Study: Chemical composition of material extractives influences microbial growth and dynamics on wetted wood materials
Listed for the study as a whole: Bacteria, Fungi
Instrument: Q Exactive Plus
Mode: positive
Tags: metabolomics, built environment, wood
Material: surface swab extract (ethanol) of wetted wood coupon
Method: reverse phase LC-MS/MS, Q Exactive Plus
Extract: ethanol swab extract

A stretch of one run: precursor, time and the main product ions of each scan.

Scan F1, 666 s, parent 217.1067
      质荷比      相对强度
  155.070       999
  173.081       824
  217.106       709
  111.044       541
   83.049       257
  199.097       106
  101.060        73
   55.054        49
  135.926        42
   95.085        39
  156.073        38
  174.085        37
  140.993        33
  102.910        31
   89.059        31
  171.104        29
   85.065        28
   58.050        25
   51.043        25

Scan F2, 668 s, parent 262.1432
      质荷比      相对强度
  262.143       999
   75.026       313
  161.096       152
  258.151        36
  221.117        32
   57.070        26
  113.963        24
  206.080        21
  141.923        18

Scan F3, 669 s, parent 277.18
      质荷比      相对强度
  235.169       999
  277.180       902
  157.049       588
  129.018       148
  115.039       136
  236.173       111
  158.052        46
  179.106        45
  171.138        42
  133.050        38
  139.002        23
   57.070        21
  111.007        21

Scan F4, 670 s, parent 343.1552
      质荷比      相对强度
  163.075       999
  105.033       959
   75.026       726
  301.139        77
  240.213        58
  327.075        47
  164.078        46
   93.037        41
  117.073        38
  302.144        36
   81.070        32
   87.971        26
   66.939        25

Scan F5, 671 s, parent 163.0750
      质荷比      相对强度
  105.033       999
  163.075       417
   89.059       146
  145.064       127
   57.070       108
   55.054        47
  106.037        38
   83.085        28
   88.002        21
   55.017        20

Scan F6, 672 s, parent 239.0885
      质荷比      相对强度
  105.033       999
  163.075       495
   59.049       261
  239.089       119
   91.054        74
  124.067        71

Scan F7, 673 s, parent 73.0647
      质荷比      相对强度
   73.065       999
   69.786       218
   63.059       165
   62.398       153

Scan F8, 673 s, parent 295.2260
      质荷比      相对强度
  157.049       999
  115.039       279
  129.018       271
  171.138       116
   81.070       108
  158.053       101
  161.133        71
  121.101        63
  161.096        62
   95.085        61
  280.991        59
  179.142        55

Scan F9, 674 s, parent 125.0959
      质荷比      相对强度
  111.020       999
   84.044       889

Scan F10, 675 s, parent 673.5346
      质荷比      相对强度
   75.026       999
  117.073       291
  286.219       235
  304.230        91
  328.265        81
   93.036        77

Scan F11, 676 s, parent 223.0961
      质荷比      相对强度
  149.023       999
  137.964       227
  113.964       105
  182.962       103
  141.958       102
  129.138        78
  159.946        73
  177.055        72
  138.972        67
   97.969        60
  140.961        57
  150.027        50
  155.975        48
   95.049        44
  141.935        36
   96.972        28

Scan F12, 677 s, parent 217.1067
      质荷比      相对强度
  217.105       999
  155.070       979
  173.081       766
  111.044       476
   83.049       181
  101.059        65
   69.070        51
  170.160        40
  111.858        38
  156.962        33
   55.054        30

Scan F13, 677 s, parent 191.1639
      质荷比      相对强度
  149.023       999
  150.026       250
   59.049       182
  108.904        32
   57.070        31
  149.931        30
  121.028        28

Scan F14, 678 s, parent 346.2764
      质荷比      相对强度
   75.026       999
  286.219       637
  304.230       175
  117.073       138
  287.222        80
   93.036        61
  242.229        50
  230.211        40
   76.026        27
  305.232        26
   89.042        26
  260.240        21

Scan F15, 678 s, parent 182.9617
      质荷比      相对强度
  167.100       999
  143.063       727
   75.026       375
   69.045       334
   99.969       152
  103.955       116
  169.080        66
  117.980        40
  121.966        33
   98.961        32
   93.037        30
  114.956        24
  115.964        22

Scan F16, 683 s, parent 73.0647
      质荷比      相对强度
   73.064       999
   60.282       162

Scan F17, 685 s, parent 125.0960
      质荷比      相对强度
   70.894       999
  121.058       856

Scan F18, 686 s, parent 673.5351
      质荷比      相对强度
   75.026       999
  117.073       285
  286.219       209
  328.266       115
  304.229       102
   93.037        62

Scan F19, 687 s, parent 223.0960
      质荷比      相对强度
  149.023       999
  137.964       258
  182.962       126
  129.139       113
  141.958       108
  138.972        83
  113.963        72
  159.945        66
   95.049        64
   97.969        56
  155.975        53
  177.054        51
  156.982        35
  200.972        32
  140.961        31
  141.935        26
  150.027        26
   96.972        24
   67.054        22

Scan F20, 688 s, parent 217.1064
      质荷比      相对强度
  217.105       999
  155.070       890
  173.080       837
  111.044       498
   83.049       209
  199.096        91
  101.059        57
  135.926        46
   81.875        45
  201.119        43
   56.018        35

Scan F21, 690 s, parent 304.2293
      质荷比      相对强度
  286.219       999
  304.229       444
   75.026       227
  287.222       127
  242.229        80
   69.070        39
  260.240        36
   93.037        29
  111.116        25
   57.070        20

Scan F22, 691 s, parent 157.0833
      质荷比      相对强度
  157.083       999
  115.964       373
   75.026       266
  102.091        69
   74.937        41
   93.070        34
   93.037        26
   80.084        26
   59.982        25
   80.078        23

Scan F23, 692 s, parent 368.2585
      质荷比      相对强度
  368.258       999
  327.078       277
  186.221       129
  147.117        87
  314.026        77
  275.879        63
  177.103        55

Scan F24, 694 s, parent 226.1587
      质荷比      相对强度
  226.159       999
  186.221       231
   99.969       192
  143.959       150
  117.979        80
  139.987        63
   98.961        49
  115.964        25
  114.956        24
   61.088        14
  127.975        13
  134.095        12
  105.076        11
   63.943        10

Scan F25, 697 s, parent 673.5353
      质荷比      相对强度
   75.026       999
  117.073       315
  286.219       192
  304.230       101
  328.265        89
   93.036        49
   89.041        34

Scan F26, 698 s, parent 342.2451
      质荷比      相对强度
   75.026       999
  301.141       608
  117.073       123
  296.846        89
  253.851        82
  191.236        74

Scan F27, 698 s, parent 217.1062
      质荷比      相对强度
  217.105       999
  155.070       741
  173.081       629
  111.044       431
   83.049       162
  199.097        57

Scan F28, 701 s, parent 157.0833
      质荷比      相对强度
  157.083       999
   75.026       198
  115.964       153
   88.075        29

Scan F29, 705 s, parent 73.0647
      质荷比      相对强度
   73.065       999
   55.611       515
   51.117       497
   56.049       477
   60.223       472

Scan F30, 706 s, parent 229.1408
      质荷比      相对强度
  229.140       999
  187.225       174
  145.955        37
   67.054        30

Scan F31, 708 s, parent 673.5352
      质荷比      相对强度
   75.026       999
  117.073       303
  286.219       201
  328.265       109
  304.229        92
   93.037        59
  360.239        25
   89.041        20
   76.025        20

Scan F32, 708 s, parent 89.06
      质荷比      相对强度
   72.044       999
   72.081       290
   70.065       220

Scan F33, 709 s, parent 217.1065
      质荷比      相对强度
  155.070       999
  217.105       986
  173.081       697
  111.044       414
   83.049       264
  199.096        57
   61.947        42

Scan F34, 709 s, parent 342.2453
      质荷比      相对强度
   75.026       999
  301.141       343
  117.073       106
   83.880        59

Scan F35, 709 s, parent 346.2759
      质荷比      相对强度
   75.026       999
  286.219       676
  304.230       172
  117.073       138
  287.221        63
   93.037        57
  242.230        40
  230.211        39
  260.240        25
   89.042        24

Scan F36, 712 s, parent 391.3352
      质荷比      相对强度
  149.023       999
   75.026       769
  286.220       338
  304.229       117
  117.073       111
   93.036        74
  129.980        55
   96.947        53
  112.020        49
  112.958        49

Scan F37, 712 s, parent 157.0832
      质荷比      相对强度
  157.083       999
   75.026       196
  115.964       121
  102.091        48
   71.091        27

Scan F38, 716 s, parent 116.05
      质荷比      相对强度
   75.026       999
   88.076        89
   93.037        79
   74.096        34
   76.026        27
   89.060        24
   58.065        22

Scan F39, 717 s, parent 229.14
      质荷比      相对强度
  229.141       999
  187.225       145
  158.906        38
  191.186        32
   53.916        26

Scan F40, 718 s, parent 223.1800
      质荷比      相对强度
  149.023       999
  137.964       268
  129.139       206
  141.958       178
   95.049        97
  182.962        88
   67.054        61
   97.969        59
  177.055        53
  113.964        51
  152.162        43
  115.953        42
   64.087        41
   56.026        35
   80.009        35
   75.100        34
